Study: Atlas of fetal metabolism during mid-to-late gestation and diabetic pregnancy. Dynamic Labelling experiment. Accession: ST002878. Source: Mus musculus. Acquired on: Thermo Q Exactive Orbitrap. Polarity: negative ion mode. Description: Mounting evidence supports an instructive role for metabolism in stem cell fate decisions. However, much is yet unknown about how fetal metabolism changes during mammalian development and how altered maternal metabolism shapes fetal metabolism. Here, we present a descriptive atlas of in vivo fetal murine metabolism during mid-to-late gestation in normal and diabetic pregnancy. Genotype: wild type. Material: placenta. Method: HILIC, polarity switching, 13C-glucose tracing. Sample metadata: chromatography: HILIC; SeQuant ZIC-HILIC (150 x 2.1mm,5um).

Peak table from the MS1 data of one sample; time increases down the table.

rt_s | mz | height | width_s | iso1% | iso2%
963 | 127.0135 | 7.9e3 | 117 | - | -
966 | 97.0281 | 7.2e3 | 30 | - | -
970 | 199.1327 | 1.4e4 | 699 | - | -
970 | 194.9818 | 7.6e3 | 93 | - | -
973 | 172.9914 | 8.1e3 | 26 | - | -
973 | 295.9100 | 7.6e3 | 37 | - | -
976 | 162.0296 | 8.6e3 | 43 | - | -
980 | 376.8591 | 9.0e4 | 518 | - | -
980 | 569.9353 | 1.6e4 | 498 | - | -
980 | 290.8875 | 1.1e4 | 50 | - | -
980 | 109.0281 | 8.5e3 | 73 | - | -
980 | 153.0907 | 7.9e3 | 33 | - | -
980 | 354.9029 | 7.5e3 | 13 | - | -
980 | 395.0891 | 7.3e3 | 20 | - | -
983 | 277.1835 | 1.3e4 | 704 | - | -
983 | 460.8421 | 1.2e4 | 276 | - | -
983 | 253.0854 | 8.7e3 | 143 | - | -
986 | 298.9127 | 1.7e4 | 593 | - | -
986 | 386.8464 | 8.1e3 | 20 | - | -
986 | 386.1812 | 8.0e3 | 30 | - | -
986 | 244.8740 | 7.7e3 | 23 | - | -
990 | 215.0918 | 8.5e3 | 37 | - | -
990 | 156.9197 | 8.4e3 | 53 | - | -
990 | 220.9478 | 7.4e3 | 37 | - | -
993 | 476.8173 | 2.1e4 | 416 | - | -
993 | 234.9317 | 9.8e3 | 194 | - | -
993 | 156.1016 | 8.2e3 | 20 | - | -
1000 | 520.8071 | 1.3e4 | 397 | - | -
1000 | 461.1588 | 8.3e3 | 37 | - | -
1000 | 393.8612 | 7.4e3 | 99 | - | -
1000 | 258.9026 | 6.7e3 | 23 | - | -
1003 | 456.8254 | 9.5e3 | 30 | - | -
1003 | 197.9567 | 8.2e3 | 20 | - | -
1006 | 188.0565 | 9.6e3 | 23 | - | -
1010 | 356.8652 | 1.5e4 | 469 | - | -
1010 | 412.8613 | 1.2e4 | 240 | - | -
1013 | 162.9559 | 1.2e4 | 20 | - | -
1013 | 297.0459 | 1.0e4 | 56 | - | -
1013 | 96.0553 | 8.8e3 | 36 | - | -
1013 | 122.0314 | 7.4e3 | 30 | - | -
